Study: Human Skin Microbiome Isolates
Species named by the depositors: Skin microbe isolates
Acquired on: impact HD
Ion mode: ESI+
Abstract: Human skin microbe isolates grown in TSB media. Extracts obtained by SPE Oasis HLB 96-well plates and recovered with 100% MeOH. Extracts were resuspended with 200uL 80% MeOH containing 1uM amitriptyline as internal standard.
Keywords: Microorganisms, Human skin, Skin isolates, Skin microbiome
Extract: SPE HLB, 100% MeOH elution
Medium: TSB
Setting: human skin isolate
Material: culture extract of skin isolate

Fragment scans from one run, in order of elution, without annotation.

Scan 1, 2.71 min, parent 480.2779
70.030=12; 127.060=17; 155.058=100; 156.061=10; 183.129=66; 184.132=9; 211.126=11; 240.155=20; 252.120=27; 268.152=8; 337.214=52; 338.217=12; 365.210=20; 366.213=6

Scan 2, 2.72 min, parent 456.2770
70.030=52; 115.058=39; 120.053=23; 169.112=33; 197.109=55; 198.105=43; 226.102=100; 242.135=85; 243.119=60; 244.115=25; 247.096=34; 260.147=33; 340.177=33; 357.204=97

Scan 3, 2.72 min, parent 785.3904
127.060=53; 129.076=41; 155.058=76; 171.055=61; 189.067=45; 226.103=35; 229.085=34; 244.114=39; 414.192=35; 416.208=57; 417.212=64; 710.357=32; 783.413=29; 785.394=100

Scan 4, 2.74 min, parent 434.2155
70.030=18; 84.048=9; 110.042=47; 120.053=15; 129.076=47; 176.097=11; 226.102=11; 251.135=11; 263.125=100; 264.128=18; 289.146=8; 337.141=8; 355.152=8; 434.216=15

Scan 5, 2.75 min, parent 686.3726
133.035=12; 155.058=11; 171.054=12; 171.091=20; 181.077=42; 199.089=41; 215.121=29; 243.119=13; 246.130=26; 294.169=26; 312.181=16; 427.214=14; 444.240=100; 445.243=26

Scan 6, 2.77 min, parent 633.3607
86.064=14; 130.024=14; 136.050=20; 147.052=65; 169.111=17; 171.055=14; 183.129=100; 197.109=16; 211.126=58; 249.145=21; 260.146=32; 357.204=98; 358.207=22; 399.253=14

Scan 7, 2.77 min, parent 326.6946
70.030=27; 72.046=14; 86.064=20; 130.024=29; 147.052=56; 169.112=52; 185.145=44; 197.109=16; 211.126=9; 213.142=24; 227.086=26; 244.114=100; 245.117=10; 310.201=8

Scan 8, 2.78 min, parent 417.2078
70.029=16; 86.027=8; 86.064=6; 116.042=10; 120.053=21; 127.060=56; 128.063=5; 143.058=6; 155.058=60; 156.061=6; 171.054=8; 183.129=6; 211.126=100; 302.159=14

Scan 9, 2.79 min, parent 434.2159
70.030=22; 84.048=10; 110.042=41; 120.053=14; 129.076=42; 166.039=10; 169.075=13; 226.102=9; 244.114=10; 251.136=13; 263.125=100; 264.128=19; 355.152=10; 434.217=13

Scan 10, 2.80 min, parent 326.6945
70.029=38; 72.046=22; 86.064=32; 128.080=16; 130.024=33; 147.052=69; 169.112=60; 183.129=15; 185.144=53; 197.109=18; 211.127=14; 213.141=28; 227.086=33; 244.114=100

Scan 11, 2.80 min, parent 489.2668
70.030=40; 116.042=49; 120.053=17; 136.050=80; 183.129=75; 211.126=68; 217.115=17; 229.138=22; 233.112=100; 234.115=16; 244.114=20; 245.113=17; 261.109=48; 279.121=35

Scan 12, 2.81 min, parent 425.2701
70.030=30; 86.064=13; 116.043=27; 155.058=8; 169.112=93; 170.115=11; 183.129=81; 184.132=10; 197.109=50; 211.126=100; 212.129=13; 215.121=36; 310.201=18; 312.181=9

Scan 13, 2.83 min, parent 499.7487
70.030=49; 86.028=28; 86.064=32; 120.053=40; 129.076=100; 133.035=84; 155.058=43; 169.111=26; 183.128=38; 187.088=26; 211.125=27; 244.113=29; 245.113=32; 263.125=44

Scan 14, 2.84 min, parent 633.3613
86.064=17; 183.129=92; 211.126=100; 242.134=22; 247.093=17; 292.117=71; 293.102=65; 310.129=54; 324.218=15; 339.194=57; 452.282=24; 520.275=48; 521.277=16; 633.361=84

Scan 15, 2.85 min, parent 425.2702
70.030=34; 86.064=17; 116.042=29; 120.053=13; 136.051=10; 169.112=100; 183.129=85; 184.133=11; 197.109=48; 211.126=97; 212.129=12; 215.121=18; 263.125=13; 310.201=15

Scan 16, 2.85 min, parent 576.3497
110.042=38; 116.043=18; 178.113=22; 183.129=71; 211.126=78; 212.129=12; 223.138=100; 224.141=15; 229.139=15; 251.135=82; 252.138=13; 326.197=36; 461.282=11; 576.348=14

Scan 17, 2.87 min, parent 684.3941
70.030=4; 86.064=9; 185.144=5; 213.069=8; 215.122=19; 230.097=100; 231.100=12; 243.119=93; 244.121=14; 329.172=8; 356.209=47; 357.212=10; 427.287=5; 455.281=10

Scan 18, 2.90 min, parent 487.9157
70.030=22; 84.048=18; 116.043=60; 120.053=17; 129.076=30; 136.050=19; 169.112=22; 217.116=15; 226.138=24; 227.086=34; 229.138=16; 244.114=20; 245.113=100; 246.117=16

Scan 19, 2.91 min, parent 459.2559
70.030=24; 98.029=6; 120.053=8; 126.028=9; 129.075=8; 155.058=7; 169.111=37; 183.129=6; 197.109=20; 263.125=100; 264.129=19; 348.181=6; 360.183=66; 361.186=14

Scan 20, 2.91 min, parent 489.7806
70.030=12; 84.048=10; 116.042=33; 120.053=14; 129.076=16; 136.050=10; 169.112=13; 217.116=11; 226.138=13; 227.086=16; 229.138=8; 245.113=100; 246.116=20; 389.179=7

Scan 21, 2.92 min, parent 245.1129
70.030=13; 98.029=20; 103.024=8; 120.053=86; 121.056=5; 126.052=4; 131.022=3; 137.046=3; 153.042=13; 154.050=100; 155.054=5; 172.091=19; 217.116=7; 245.113=9

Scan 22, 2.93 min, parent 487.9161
70.030=14; 84.048=8; 116.043=25; 120.053=14; 129.076=14; 169.112=26; 197.109=10; 217.116=10; 226.138=16; 227.086=13; 245.113=100; 246.117=17; 263.125=20; 428.256=13

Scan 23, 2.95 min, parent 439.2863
70.030=24; 86.064=14; 98.029=9; 126.028=9; 183.129=57; 184.132=6; 195.093=4; 211.126=29; 212.129=3; 229.138=100; 230.142=14; 231.152=4; 326.197=65; 327.200=13

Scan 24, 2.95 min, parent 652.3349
70.030=9; 136.050=20; 183.129=25; 211.126=37; 212.128=5; 233.113=12; 261.110=10; 279.121=100; 280.124=19; 374.200=13; 442.193=12; 443.196=4; 539.248=4; 652.334=19

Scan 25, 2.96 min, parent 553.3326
70.030=5; 86.064=3; 126.028=4; 155.095=5; 183.092=4; 195.094=5; 200.121=25; 201.124=4; 228.117=7; 229.138=81; 230.142=11; 325.177=3; 326.197=100; 327.201=23

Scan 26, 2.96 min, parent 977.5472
155.058=6; 171.055=7; 189.067=7; 226.103=5; 229.138=5; 244.114=9; 285.143=6; 286.128=6; 326.197=8; 357.170=8; 973.472=5; 974.473=12; 975.483=8; 977.546=100

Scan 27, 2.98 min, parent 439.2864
70.030=21; 86.064=10; 98.029=5; 116.043=9; 126.028=6; 183.129=87; 184.132=11; 211.126=58; 212.129=8; 229.138=100; 230.141=14; 324.218=6; 326.197=31; 327.200=6

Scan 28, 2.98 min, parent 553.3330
70.030=6; 86.064=4; 126.028=4; 155.095=4; 183.093=4; 195.093=4; 200.120=27; 201.124=3; 228.118=7; 229.138=85; 230.141=13; 325.176=3; 326.197=100; 327.200=22

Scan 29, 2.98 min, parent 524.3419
70.030=13; 116.043=18; 169.112=100; 170.115=11; 183.129=8; 185.145=21; 197.109=68; 198.111=10; 211.126=8; 213.142=21; 215.121=9; 263.125=10; 310.201=17; 312.181=17

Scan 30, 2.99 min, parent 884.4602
129.076=14; 155.058=13; 171.055=15; 189.067=19; 229.085=17; 229.138=22; 244.114=21; 342.176=13; 439.285=23; 516.281=28; 597.270=18; 710.354=31; 882.465=14; 884.459=100

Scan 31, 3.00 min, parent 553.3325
70.030=7; 86.064=5; 126.028=4; 155.095=4; 183.092=4; 183.129=4; 195.094=5; 200.120=23; 228.118=7; 229.138=81; 230.141=11; 263.126=4; 326.197=100; 327.200=22

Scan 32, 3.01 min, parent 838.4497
155.058=14; 183.129=18; 230.097=35; 245.114=14; 252.120=14; 337.214=64; 338.218=12; 365.210=69; 366.214=16; 594.324=100; 595.327=33; 609.340=25; 610.341=10; 838.449=84

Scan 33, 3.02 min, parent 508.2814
70.030=19; 120.053=12; 136.050=54; 155.058=18; 183.129=19; 217.116=30; 229.138=100; 230.141=20; 233.112=15; 244.150=35; 245.113=13; 261.109=15; 337.214=32; 365.211=20

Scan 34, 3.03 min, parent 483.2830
70.030=15; 86.064=6; 169.112=5; 183.129=21; 195.094=4; 211.126=19; 215.121=100; 216.125=12; 230.097=4; 308.185=15; 312.181=5; 316.176=4; 391.227=7; 409.238=9

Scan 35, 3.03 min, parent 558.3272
70.030=6; 126.028=5; 166.064=2; 167.096=2; 171.128=7; 195.093=5; 199.125=5; 263.125=93; 264.128=18; 360.183=100; 361.186=26; 362.189=3

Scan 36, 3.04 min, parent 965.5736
183.129=7; 211.126=9; 215.122=5; 308.186=8; 421.276=5; 537.300=5; 638.351=7; 650.387=11; 733.426=8; 751.437=33; 752.440=13; 852.485=15; 853.489=6; 965.571=100

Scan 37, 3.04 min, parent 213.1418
72.010=12; 72.046=39; 84.048=12; 86.064=20; 98.065=8; 100.045=10; 113.006=13; 114.063=28; 140.118=100; 167.039=7; 168.116=20; 185.052=7; 185.144=10; 213.143=8

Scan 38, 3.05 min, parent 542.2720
70.030=22; 84.048=11; 129.076=15; 136.050=16; 166.064=11; 169.112=33; 197.109=15; 215.121=15; 217.116=11; 226.138=17; 263.125=100; 264.128=19; 326.161=13; 405.174=11

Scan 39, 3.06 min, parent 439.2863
70.030=21; 86.064=13; 116.043=9; 126.028=5; 183.129=100; 184.132=11; 185.145=6; 211.126=55; 212.129=7; 229.138=45; 230.142=7; 231.153=5; 326.197=23; 327.200=4

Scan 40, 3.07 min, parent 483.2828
70.030=15; 86.064=7; 169.112=5; 183.129=23; 211.126=21; 215.122=100; 216.125=15; 294.169=5; 308.186=14; 312.181=6; 316.176=5; 391.228=8; 409.238=10; 440.246=5

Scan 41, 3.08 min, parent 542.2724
70.030=24; 84.048=12; 120.053=14; 129.076=18; 136.050=17; 166.064=12; 169.112=33; 197.109=15; 215.122=24; 217.117=13; 226.139=16; 263.125=100; 264.128=18; 326.162=12

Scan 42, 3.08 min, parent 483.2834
70.030=16; 86.064=8; 126.028=4; 169.112=5; 183.129=20; 211.126=19; 215.122=100; 216.125=13; 230.098=4; 308.186=14; 312.181=5; 316.176=5; 391.227=8; 409.239=10

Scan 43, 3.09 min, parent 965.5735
183.129=8; 211.127=11; 215.122=5; 308.186=10; 421.275=5; 522.327=5; 638.352=8; 650.387=11; 733.426=8; 751.438=34; 752.440=14; 852.487=14; 853.491=6; 965.571=100

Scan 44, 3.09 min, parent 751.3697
136.050=18; 166.064=28; 169.112=27; 197.109=29; 209.074=16; 233.113=33; 261.110=54; 263.125=87; 326.161=60; 360.183=31; 461.235=21; 489.231=100; 490.235=30; 751.369=82

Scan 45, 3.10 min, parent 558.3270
70.030=9; 98.029=2; 126.028=6; 166.064=2; 167.096=3; 171.128=8; 195.094=5; 199.125=5; 206.100=2; 263.125=100; 264.129=20; 360.184=92; 361.187=25; 362.189=3

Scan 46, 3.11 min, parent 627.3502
155.058=68; 183.129=38; 217.116=38; 229.138=94; 245.113=30; 252.120=18; 286.164=41; 337.214=52; 365.210=38; 383.222=100; 384.225=25; 484.289=32; 512.284=28; 627.351=64

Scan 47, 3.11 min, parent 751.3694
70.029=20; 136.050=18; 166.064=30; 169.111=31; 197.110=32; 233.113=30; 261.110=48; 263.125=100; 326.161=60; 360.183=37; 461.237=18; 489.231=89; 490.235=27; 751.369=71

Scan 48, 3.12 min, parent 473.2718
70.030=21; 86.064=4; 120.053=13; 183.128=10; 211.126=3; 217.116=37; 218.120=8; 229.138=100; 230.141=16; 245.113=10; 263.124=6; 360.183=4; 376.215=5; 473.272=3

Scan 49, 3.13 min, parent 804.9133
129.076=10; 166.064=12; 209.074=6; 226.138=7; 240.119=8; 263.125=100; 264.128=17; 326.161=7; 389.179=18; 588.302=8; 633.311=9; 673.846=8; 674.346=7; 804.913=86

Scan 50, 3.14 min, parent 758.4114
199.089=9; 217.116=18; 227.086=27; 229.102=6; 245.113=13; 247.114=5; 268.152=10; 302.159=6; 344.173=100; 345.176=19; 491.247=7; 588.302=34; 589.305=13; 758.411=8

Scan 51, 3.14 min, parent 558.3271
70.030=16; 120.053=18; 129.076=9; 166.064=7; 169.112=8; 206.099=9; 217.116=9; 226.139=15; 263.125=100; 264.129=15; 326.161=9; 360.184=44; 361.187=13; 536.286=13

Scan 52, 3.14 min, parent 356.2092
70.030=11; 84.011=32; 84.046=7; 86.064=100; 110.041=6; 120.053=8; 129.040=47; 130.041=7; 132.076=33; 153.078=6; 169.113=6; 197.109=90; 198.112=10; 240.129=5

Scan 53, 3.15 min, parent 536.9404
70.030=22; 84.048=15; 120.053=14; 129.076=25; 136.050=14; 169.112=26; 197.109=12; 217.116=12; 226.139=23; 240.119=11; 263.125=100; 264.129=19; 326.161=12; 389.179=17

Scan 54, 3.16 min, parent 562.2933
70.030=13; 120.053=18; 129.076=6; 166.064=11; 209.074=7; 217.116=9; 226.139=15; 245.113=6; 263.125=100; 264.128=21; 326.161=10; 373.216=9; 536.285=17; 537.288=7

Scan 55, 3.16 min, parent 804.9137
129.076=11; 166.064=12; 226.139=7; 240.119=7; 245.101=7; 263.125=100; 264.129=17; 326.162=7; 389.179=18; 489.231=7; 588.303=7; 633.311=8; 673.846=7; 804.913=68

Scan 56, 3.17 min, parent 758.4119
199.089=10; 217.116=18; 227.086=29; 229.102=8; 229.138=6; 245.112=13; 263.125=6; 268.152=9; 344.173=100; 345.176=19; 491.247=7; 588.302=28; 589.305=11; 758.412=8

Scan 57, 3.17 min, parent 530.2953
70.030=9; 120.054=8; 127.060=30; 128.063=3; 155.058=45; 156.061=5; 183.129=4; 217.116=4; 229.138=100; 230.142=15; 274.142=3; 284.126=8; 302.138=5; 376.216=4

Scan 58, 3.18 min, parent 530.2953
70.030=11; 120.053=8; 127.060=35; 128.063=3; 155.058=48; 156.061=5; 183.129=5; 217.116=4; 229.138=100; 230.142=15; 274.142=3; 284.126=7; 302.139=5; 376.216=3

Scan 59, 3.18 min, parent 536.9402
70.030=24; 84.048=18; 129.076=25; 136.050=14; 169.112=30; 183.129=21; 197.110=16; 211.127=43; 215.121=45; 226.139=22; 229.138=41; 263.125=100; 264.129=18; 389.178=16

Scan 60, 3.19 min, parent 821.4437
155.058=14; 169.112=56; 197.110=13; 215.122=88; 272.148=37; 338.126=43; 385.237=32; 409.203=54; 437.198=100; 438.202=25; 550.286=40; 551.288=14; 581.365=24; 607.309=30

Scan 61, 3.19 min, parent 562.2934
70.030=15; 120.053=22; 129.076=8; 166.064=10; 169.112=10; 171.055=10; 217.117=9; 226.138=16; 263.125=100; 264.129=19; 318.135=10; 326.161=10; 449.234=15; 536.285=13

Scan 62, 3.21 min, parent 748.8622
70.030=7; 166.064=10; 167.060=6; 185.072=6; 196.041=21; 209.074=6; 213.069=7; 217.116=14; 226.139=13; 259.061=10; 263.125=100; 264.128=18; 277.073=22; 714.383=10

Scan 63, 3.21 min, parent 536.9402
70.030=27; 84.048=16; 129.076=22; 136.050=15; 169.112=28; 183.129=39; 197.109=17; 211.126=71; 215.122=100; 226.139=21; 229.138=43; 263.125=96; 264.129=17; 324.217=16

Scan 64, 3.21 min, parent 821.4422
169.112=72; 215.122=92; 263.125=61; 272.147=36; 338.125=50; 351.194=46; 360.184=58; 385.237=37; 409.203=56; 437.198=100; 438.202=25; 550.284=39; 581.364=27; 607.307=26

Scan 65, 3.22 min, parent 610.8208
70.030=19; 120.053=20; 129.076=17; 183.129=22; 211.126=18; 217.116=57; 226.138=30; 244.114=16; 245.113=28; 260.136=14; 263.125=100; 264.128=23; 286.163=15; 326.160=13

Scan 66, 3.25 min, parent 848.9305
120.053=4; 147.052=3; 244.114=22; 245.115=4; 263.125=15; 341.173=100; 342.175=19; 343.178=3; 474.206=8; 488.248=6; 530.781=3; 684.349=14; 685.350=6; 825.917=4

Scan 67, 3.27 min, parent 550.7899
70.030=21; 136.050=25; 155.059=18; 183.129=55; 211.126=52; 229.138=20; 230.097=100; 235.128=18; 263.125=23; 337.214=38; 342.230=22; 365.210=25; 439.286=86; 440.290=21

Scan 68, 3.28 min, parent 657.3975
70.030=7; 116.043=5; 169.112=6; 171.127=8; 197.109=7; 199.125=14; 217.116=6; 226.138=6; 227.086=7; 229.139=5; 263.125=54; 264.128=9; 360.183=100; 361.187=25

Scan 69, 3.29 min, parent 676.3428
70.030=8; 104.023=7; 120.053=8; 166.064=10; 201.087=6; 217.116=9; 226.139=13; 229.084=6; 245.113=6; 263.125=100; 264.129=18; 326.161=6; 376.162=16; 676.342=16

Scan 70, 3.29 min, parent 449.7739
70.030=32; 86.064=63; 118.059=18; 142.073=18; 169.087=15; 183.129=26; 197.085=22; 214.113=23; 231.154=41; 278.143=24; 413.224=26; 430.251=100; 431.254=29; 441.220=15

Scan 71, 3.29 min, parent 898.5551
263.125=5; 342.171=6; 455.261=7; 583.324=12; 584.325=4; 653.403=4; 698.389=49; 699.392=21; 700.395=4; 781.465=11; 782.467=6; 881.529=4; 896.528=11; 898.556=100

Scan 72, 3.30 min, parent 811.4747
155.058=5; 169.112=5; 197.109=5; 226.139=5; 254.135=13; 263.125=20; 325.214=13; 353.210=21; 360.184=100; 361.187=24; 424.286=15; 452.282=20; 453.285=6; 811.475=8

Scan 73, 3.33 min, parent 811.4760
155.059=5; 169.112=5; 197.109=5; 226.138=5; 254.136=14; 263.126=21; 325.214=14; 353.210=22; 360.184=100; 361.187=24; 424.287=15; 452.282=19; 453.285=5; 811.476=7

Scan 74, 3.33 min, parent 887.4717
183.129=7; 233.112=6; 252.120=5; 261.109=7; 337.214=28; 365.211=39; 366.214=8; 480.278=47; 481.281=12; 627.351=9; 744.411=5; 772.406=12; 773.409=6; 887.471=100

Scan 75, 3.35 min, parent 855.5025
197.110=7; 263.126=20; 296.186=7; 298.165=18; 360.184=100; 361.187=24; 369.243=6; 397.238=36; 398.241=8; 468.315=7; 478.299=6; 496.310=35; 497.313=10; 855.502=16

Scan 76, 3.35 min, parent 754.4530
169.112=10; 197.110=26; 263.125=27; 264.129=5; 296.185=37; 297.188=7; 360.184=100; 361.187=24; 367.263=6; 393.243=4; 395.259=13; 459.256=4; 492.315=5; 754.453=12

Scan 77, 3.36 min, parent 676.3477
120.053=16; 166.064=12; 189.067=35; 226.138=16; 263.125=100; 264.128=18; 273.147=15; 347.199=13; 375.195=28; 376.162=13; 460.287=35; 488.284=33; 489.285=11; 676.348=10

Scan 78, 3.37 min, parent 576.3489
86.064=29; 183.129=27; 211.126=20; 231.154=49; 342.194=15; 390.723=40; 391.225=21; 404.721=100; 405.222=56; 447.266=31; 447.769=18; 461.265=33; 461.766=19; 574.357=21

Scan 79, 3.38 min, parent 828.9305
226.102=15; 244.114=23; 341.173=100; 342.175=19; 395.223=7; 434.198=20; 436.251=7; 526.268=12; 531.254=8; 616.344=6; 644.341=11; 645.344=10; 673.339=23; 674.342=10

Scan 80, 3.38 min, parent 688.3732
116.043=26; 169.112=100; 170.115=14; 197.109=27; 338.125=64; 339.129=12; 409.202=59; 410.205=17; 437.198=84; 438.201=23; 550.286=20; 568.332=17; 568.835=13; 573.313=15

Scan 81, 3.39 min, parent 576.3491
86.064=31; 183.129=28; 211.126=21; 231.154=49; 342.194=16; 390.723=40; 391.224=22; 404.720=100; 405.222=56; 447.267=30; 447.768=19; 461.265=32; 461.766=18; 574.357=15

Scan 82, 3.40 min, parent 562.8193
120.053=16; 171.128=64; 199.089=27; 199.125=49; 217.116=16; 227.086=37; 245.099=100; 342.172=41; 344.173=44; 427.265=19; 455.262=49; 456.264=16; 472.288=25; 555.329=16

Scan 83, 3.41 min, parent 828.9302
226.102=16; 244.114=23; 341.173=100; 342.176=20; 406.202=7; 434.198=19; 436.250=7; 526.267=11; 531.254=8; 616.345=7; 644.341=12; 645.344=10; 673.339=23; 674.342=10

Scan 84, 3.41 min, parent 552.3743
70.030=13; 86.064=7; 183.129=41; 184.132=6; 211.126=50; 212.129=7; 229.138=100; 230.141=15; 244.114=3; 306.206=4; 324.218=9; 342.229=5; 439.287=3; 552.374=8

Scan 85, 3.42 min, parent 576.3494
86.064=34; 183.129=34; 211.126=21; 231.154=50; 342.194=16; 390.723=45; 391.225=25; 404.721=100; 405.222=57; 405.723=15; 447.267=28; 447.769=17; 461.265=30; 461.766=16

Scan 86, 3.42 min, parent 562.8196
70.030=20; 120.053=21; 171.128=57; 199.089=20; 199.125=46; 217.116=15; 227.086=31; 245.099=100; 246.103=15; 342.172=36; 344.173=33; 427.265=16; 455.261=38; 472.288=19

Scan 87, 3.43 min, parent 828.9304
226.102=16; 244.114=24; 341.173=100; 342.176=20; 395.223=7; 406.203=7; 434.199=20; 436.251=7; 526.267=12; 531.255=8; 644.341=11; 645.344=10; 673.339=23; 674.342=10

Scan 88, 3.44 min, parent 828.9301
226.102=16; 244.114=25; 323.161=7; 341.173=100; 342.176=20; 406.203=7; 434.199=21; 436.251=7; 526.267=12; 531.254=8; 644.341=11; 645.344=10; 673.339=24; 674.343=10

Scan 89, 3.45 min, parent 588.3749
70.030=17; 86.064=23; 120.053=25; 183.129=76; 211.126=72; 217.116=69; 231.154=18; 245.113=100; 246.116=18; 263.125=26; 324.218=19; 358.204=47; 471.293=17; 588.375=22

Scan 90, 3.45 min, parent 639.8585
155.058=26; 183.129=19; 211.126=19; 226.139=11; 245.098=100; 246.102=14; 254.136=25; 325.214=21; 342.230=36; 353.210=26; 424.286=16; 452.282=18; 455.261=12; 583.323=26

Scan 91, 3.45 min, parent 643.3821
70.030=23; 127.060=32; 155.058=77; 183.129=65; 211.126=52; 245.099=100; 254.135=41; 263.126=25; 325.213=26; 342.172=24; 342.230=53; 353.211=23; 360.183=26; 583.323=26
